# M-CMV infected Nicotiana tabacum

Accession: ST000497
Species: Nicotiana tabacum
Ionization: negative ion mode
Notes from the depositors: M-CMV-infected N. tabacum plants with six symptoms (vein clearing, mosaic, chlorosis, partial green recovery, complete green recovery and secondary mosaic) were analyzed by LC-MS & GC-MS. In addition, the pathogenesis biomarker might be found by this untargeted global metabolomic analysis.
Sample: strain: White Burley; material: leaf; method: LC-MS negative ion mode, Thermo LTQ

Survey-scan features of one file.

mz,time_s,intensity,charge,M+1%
689.7,328,2.9e3,-,-
698.7,328,2.7e3,-,-
640.8,328,2.7e3,-,-
905.9,328,2.3e3,-,-
841.3,328,2.1e3,-,-
198.3,328,2.0e3,-,-
408.0,328,1.7e3,-,-
706.9,328,1.3e3,-,-
625.5,328,1.1e3,-,-
654.6,329,4.4e3,-,-
113.0,329,4.1e3,-,-
893.8,329,3.8e3,-,-
496.6,329,3.0e3,-,-
180.2,329,3.0e3,-,-
726.7,329,2.2e3,-,-
456.5,329,2.1e3,-,-
742.7,329,2.0e3,-,-
715.5,329,1.8e3,-,-
420.4,329,1.7e3,-,-
702.9,329,1.5e3,-,-
550.6,329,1.4e3,-,-
252.7,329,5.4e3,-,-
654.0,329,5.0e3,-,-
803.5,329,3.4e3,-,-
780.8,329,3.0e3,-,-
457.4,329,2.5e3,-,-
866.3,329,1.7e3,-,-
464.6,330,4.8e3,-,-
695.6,330,4.5e3,1,50
627.7,330,4.4e3,-,-
465.7,330,3.1e3,-,-
657.0,330,2.9e3,-,-
929.7,330,2.2e3,-,-
201.3,330,1.7e3,-,-
432.7,330,1.6e3,-,-
690.3,330,4.1e3,-,-
499.4,330,4.0e3,-,-
628.7,330,3.7e3,-,-
680.3,330,3.7e3,-,-
830.4,330,3.4e3,-,-
828.4,330,2.8e3,-,-
687.7,330,2.5e3,-,-
708.6,330,2.1e3,-,-
439.6,330,2.0e3,-,-
892.4,330,1.9e3,-,-
814.5,330,1.7e3,-,-
508.6,330,1.6e3,-,-
674.8,330,5.9e3,-,-
889.3,330,3.4e3,1,74
837.4,330,2.7e3,-,-
896.0,330,2.1e3,-,-
197.3,330,2.1e3,-,-
594.9,330,2.1e3,-,-
352.4,330,2.0e3,-,-
971.8,330,1.5e3,-,-
407.6,331,5.1e3,-,-
665.9,331,3.6e3,-,-
394.1,331,3.5e3,-,-
258.4,331,2.3e3,-,-
827.2,331,2.2e3,-,-
826.2,331,2.1e3,-,-
771.8,331,1.6e3,-,-
335.4,331,1.4e3,-,-
840.9,331,1.4e3,-,-
618.0,331,4.7e3,-,-
111.2,331,4.1e3,-,-
691.5,331,3.4e3,-,-
395.1,331,3.3e3,-,-
684.7,331,3.2e3,1,61
235.3,331,2.9e3,-,-
682.6,331,2.9e3,-,-
694.5,331,2.6e3,-,-
593.5,331,2.4e3,-,-
671.7,331,2.3e3,-,-
264.4,331,2.1e3,-,-
437.2,331,1.9e3,-,-
315.4,331,1.9e3,-,-
376.2,331,1.9e3,-,-
539.6,331,1.9e3,-,-
382.8,331,1.8e3,-,-
553.1,331,1.6e3,-,-
631.1,331,1.3e3,-,-
321.4,332,5.5e3,-,-
443.4,332,3.0e3,-,-
854.0,332,2.7e3,-,-
625.0,332,2.3e3,-,-
387.4,332,2.2e3,-,-
411.9,332,1.7e3,-,-
504.9,332,1.6e3,-,-
836.6,332,4.9e3,-,-
547.6,332,4.2e3,-,-
766.6,332,4.0e3,-,-
886.3,332,3.9e3,-,-
249.4,332,3.5e3,-,-
802.1,332,3.4e3,-,-
829.9,332,3.1e3,-,-
565.7,332,2.9e3,-,-
692.5,332,2.5e3,-,-
160.4,332,2.4e3,-,-
871.2,332,2.2e3,-,-
597.5,332,1.7e3,-,-
391.2,332,1.4e3,-,-
907.4,333,4.0e3,-,-
356.2,333,3.5e3,-,-
687.2,333,3.4e3,-,-
548.5,333,3.0e3,-,-
893.5,333,2.1e3,-,-
626.8,333,1.8e3,-,-
903.7,333,1.7e3,1,73
139.1,333,1.7e3,-,-
852.3,333,1.4e3,-,-
211.1,333,1.4e3,-,-
466.5,333,1.1e3,-,-
777.7,333,4.4e3,-,-
794.8,333,4.3e3,-,-
243.3,333,3.9e3,-,-
707.0,333,2.7e3,-,-
385.6,333,2.2e3,-,-
292.3,333,1.4e3,-,-
368.6,333,4.0e3,-,-
689.3,333,3.4e3,-,-
479.7,333,2.6e3,-,-
809.5,333,2.3e3,-,-
625.6,333,2.1e3,-,-
577.6,333,1.3e3,-,-
725.8,333,1.1e3,-,-
409.5,334,3.7e3,-,-
549.5,334,2.1e3,-,-
250.4,334,1.7e3,-,-
657.7,334,2.4e3,-,-
480.7,334,2.3e3,-,-
523.5,334,2.3e3,-,-
615.4,334,1.6e3,-,-
824.5,334,1.2e3,-,-
606.7,335,4.7e3,-,-
595.6,335,4.7e3,-,-
696.0,335,3.1e3,-,-
688.2,335,2.5e3,-,-
879.6,335,2.4e3,1,86
765.0,335,2.4e3,-,-
462.6,335,2.2e3,-,-
851.5,335,2.1e3,-,-
713.7,335,1.7e3,-,-
742.7,335,1.3e3,-,-
779.7,335,4.2e3,-,-
538.6,335,4.0e3,-,-
872.4,335,3.4e3,-,-
795.6,335,3.2e3,-,-
916.7,335,1.4e3,-,-
601.2,335,5.9e3,-,-
762.8,335,4.8e3,-,-
587.5,335,4.5e3,-,-
679.6,335,3.9e3,-,-
803.6,335,3.7e3,-,-
746.7,335,3.5e3,-,-
594.9,335,3.5e3,-,-
813.6,335,3.0e3,-,-
701.7,335,2.7e3,-,-
815.3,335,2.6e3,-,-
289.4,335,1.9e3,-,-
757.7,335,1.9e3,-,-
771.8,335,1.8e3,-,-
801.7,335,1.4e3,-,-
107.9,335,1.1e3,-,-
642.7,336,4.6e3,-,-
354.3,336,3.7e3,-,-
702.8,336,3.0e3,-,-
802.7,336,2.4e3,-,-
509.5,336,2.4e3,-,-
903.4,336,2.3e3,-,-
730.9,336,2.2e3,-,-
716.3,336,2.2e3,-,-
463.7,336,1.9e3,-,-
425.4,336,1.7e3,-,-
724.7,336,1.4e3,-,-
611.1,336,4.9e3,1,62
749.7,336,3.4e3,-,-
670.4,336,3.1e3,-,-
681.7,336,2.6e3,-,-
697.7,336,2.6e3,-,-
120.0,336,1.8e3,-,-
225.3,336,1.7e3,-,-
296.7,336,1.3e3,-,-
953.7,336,9.2e2,-,-
578.7,337,4.7e3,-,-
464.9,337,3.3e3,-,-
684.4,337,3.0e3,-,-
371.1,337,2.8e3,-,-
614.4,337,2.8e3,-,-
182.2,337,2.3e3,-,-
596.3,337,2.2e3,-,-
478.6,337,2.2e3,-,-
80.9,337,1.2e3,-,-
515.7,337,9.5e2,-,-
697.1,337,3.4e3,-,-
655.9,337,3.1e3,-,-
925.7,337,2.6e3,-,-
539.6,337,2.3e3,-,-
170.2,337,1.9e3,-,-
895.3,337,5.0e3,-,-
564.7,337,4.9e3,-,-
640.5,337,4.8e3,-,-
689.7,337,4.2e3,-,-
711.5,337,3.9e3,-,-
657.2,337,3.6e3,-,-
563.7,337,3.6e3,-,-
627.2,337,3.5e3,-,-
567.7,337,2.5e3,-,-
706.2,337,2.4e3,-,-
386.6,337,1.8e3,-,-
188.2,337,1.5e3,-,-
451.5,337,1.3e3,-,-
327.5,338,4.9e3,-,-
817.0,338,3.5e3,-,-
685.3,338,3.2e3,1,58
429.1,338,2.9e3,-,-
613.2,338,2.8e3,-,-
628.0,338,2.8e3,-,-
625.3,338,2.5e3,-,-
387.0,338,2.5e3,-,-
823.3,338,2.5e3,-,-
693.4,338,2.2e3,-,-
810.7,338,2.0e3,-,-
198.2,338,1.8e3,-,-
699.0,338,1.8e3,-,-
942.1,338,1.7e3,-,-
376.4,338,1.5e3,-,-
918.9,338,1.1e3,-,-
693.0,338,4.5e3,-,-
513.4,338,3.8e3,-,-
489.6,338,3.7e3,-,-
641.7,338,3.5e3,-,-
716.8,338,3.5e3,-,-
389.3,338,3.2e3,-,-
658.0,339,5.3e3,-,-
653.7,339,4.5e3,-,-
423.5,339,4.0e3,1,46
385.3,339,4.0e3,-,-
443.5,339,2.8e3,-,-
687.9,339,2.6e3,-,-
597.8,339,2.2e3,-,-
927.9,339,2.1e3,-,-
467.6,339,1.6e3,-,-
457.4,339,1.4e3,-,-
193.2,339,1.4e3,-,-
677.3,339,5.2e3,-,-
381.2,339,4.6e3,-,-
695.6,339,3.8e3,1,66
795.2,339,3.6e3,-,-
228.6,339,2.5e3,-,-
464.1,339,2.3e3,-,-
926.5,339,2.1e3,-,-
326.7,339,2.1e3,-,-
850.2,339,1.8e3,-,-
462.6,339,1.7e3,-,-
918.0,339,1.5e3,-,-
666.8,340,5.5e3,-,-
867.5,340,4.9e3,-,-
926.1,340,2.8e3,-,-
243.3,340,2.7e3,-,-
465.8,340,2.5e3,-,-
630.8,340,2.5e3,-,-
706.9,340,2.3e3,-,-
156.3,340,2.1e3,-,-
391.2,340,1.9e3,-,-
342.5,340,1.8e3,-,-
497.5,340,1.5e3,-,-
709.5,340,5.5e3,-,-
794.7,340,5.3e3,-,-
521.6,340,4.3e3,-,-
507.8,340,3.6e3,-,-
587.7,340,3.6e3,-,-
588.8,340,2.5e3,-,-
747.9,340,2.2e3,-,-
201.2,340,2.1e3,-,-
539.6,340,1.7e3,-,-
319.7,340,1.4e3,-,-
410.5,340,5.1e3,-,-
606.9,340,4.8e3,-,-
666.1,340,4.3e3,-,-
689.2,340,4.2e3,-,-
109.0,340,3.8e3,-,-
738.6,340,3.8e3,-,-
618.0,340,3.4e3,-,-
685.8,340,2.6e3,-,-
191.1,340,2.4e3,-,-
781.9,340,2.2e3,-,-
168.1,340,2.0e3,-,-
944.9,340,1.7e3,-,-
503.6,340,1.5e3,-,-
624.9,340,1.4e3,-,-
753.7,341,2.4e3,-,-
812.6,341,3.5e3,-,-
354.2,341,3.4e3,-,-
893.6,341,3.3e3,-,-
872.3,341,3.2e3,-,-
816.6,341,3.2e3,-,-
678.9,341,3.1e3,-,-
755.7,341,1.8e3,-,-
707.7,341,1.7e3,-,-
225.2,341,1.7e3,-,-
852.3,341,1.6e3,-,-
522.6,341,1.2e3,-,-
748.6,342,4.6e3,-,-
485.5,342,2.8e3,-,-
415.2,342,2.2e3,-,-
901.6,342,2.2e3,-,-
493.6,342,2.0e3,-,-
787.7,342,1.9e3,-,-
977.7,342,1.3e3,-,-
652.9,342,4.7e3,-,-
407.9,342,4.4e3,-,-
793.7,342,4.4e3,-,-
839.5,342,2.9e3,-,-
579.8,342,2.6e3,-,-
567.6,342,1.4e3,-,-
948.1,342,1.3e3,-,-
780.3,342,5.2e3,-,-
687.0,342,3.1e3,-,-
384.8,342,2.7e3,-,-
408.5,342,2.4e3,-,-
553.4,342,2.4e3,-,-
773.0,342,2.2e3,-,-
905.1,342,2.0e3,-,-
892.5,342,1.9e3,-,-
546.9,342,1.2e3,-,-
811.9,343,4.7e3,-,-
830.5,343,3.5e3,-,-
777.6,343,2.5e3,-,-
721.8,343,2.4e3,1,68
942.8,343,2.2e3,-,-
550.6,343,1.9e3,-,-
111.0,343,1.7e3,-,-
200.2,343,1.7e3,-,-
307.5,343,1.7e3,-,-
802.8,343,1.6e3,-,-
801.8,343,1.2e3,-,-
622.8,343,6.0e3,-,-
656.6,343,5.3e3,-,-
134.2,343,3.6e3,-,-
673.7,343,3.2e3,-,-
88.3,343,2.5e3,-,-
577.5,343,2.0e3,-,-
250.4,343,1.8e3,-,-
382.6,343,1.4e3,-,-
499.5,344,5.4e3,-,-
711.7,344,4.9e3,-,-
595.6,344,4.0e3,-,-
679.9,344,3.7e3,-,-
906.0,344,3.0e3,-,-
678.5,344,2.9e3,-,-
877.7,344,2.1e3,-,-
891.1,344,1.6e3,-,-
699.7,344,9.8e2,-,-
607.8,344,5.1e3,-,-
651.9,344,4.5e3,-,-
865.7,344,3.3e3,-,-
691.9,344,3.1e3,-,-
641.7,344,2.9e3,-,-
463.7,344,2.5e3,-,-
813.2,344,2.1e3,-,-
823.3,344,1.9e3,-,-
733.7,344,1.8e3,-,-
892.2,344,1.8e3,-,-
535.5,344,1.7e3,-,-
170.2,344,1.4e3,-,-
696.4,345,4.1e3,-,-
780.7,345,2.8e3,-,-
702.8,345,2.5e3,-,-
381.6,345,2.2e3,-,-
727.7,345,1.6e3,-,-
554.5,345,1.5e3,-,-
681.2,345,5.5e3,-,-
653.6,345,5.3e3,-,-
233.4,345,5.2e3,-,-
280.8,345,4.9e3,-,-
689.3,345,4.4e3,-,-
850.4,345,3.1e3,-,-
803.7,345,2.5e3,-,-
768.8,345,2.4e3,-,-
796.6,345,2.2e3,-,-
598.5,345,2.0e3,-,-
160.5,345,1.7e3,-,-
782.7,346,3.5e3,-,-
925.9,346,2.8e3,-,-
687.5,346,2.6e3,-,-
901.9,346,2.6e3,-,-
239.2,346,2.5e3,-,-
853.4,346,2.5e3,-,-
812.3,346,2.5e3,-,-
597.4,346,2.2e3,-,-
264.4,346,2.1e3,-,-
201.2,346,1.9e3,-,-
487.7,346,1.7e3,-,-
478.6,346,1.7e3,-,-
80.9,346,1.6e3,-,-
747.5,346,1.6e3,-,-
249.3,346,1.4e3,-,-
174.1,346,1.4e3,-,-
976.8,346,1.2e3,-,-
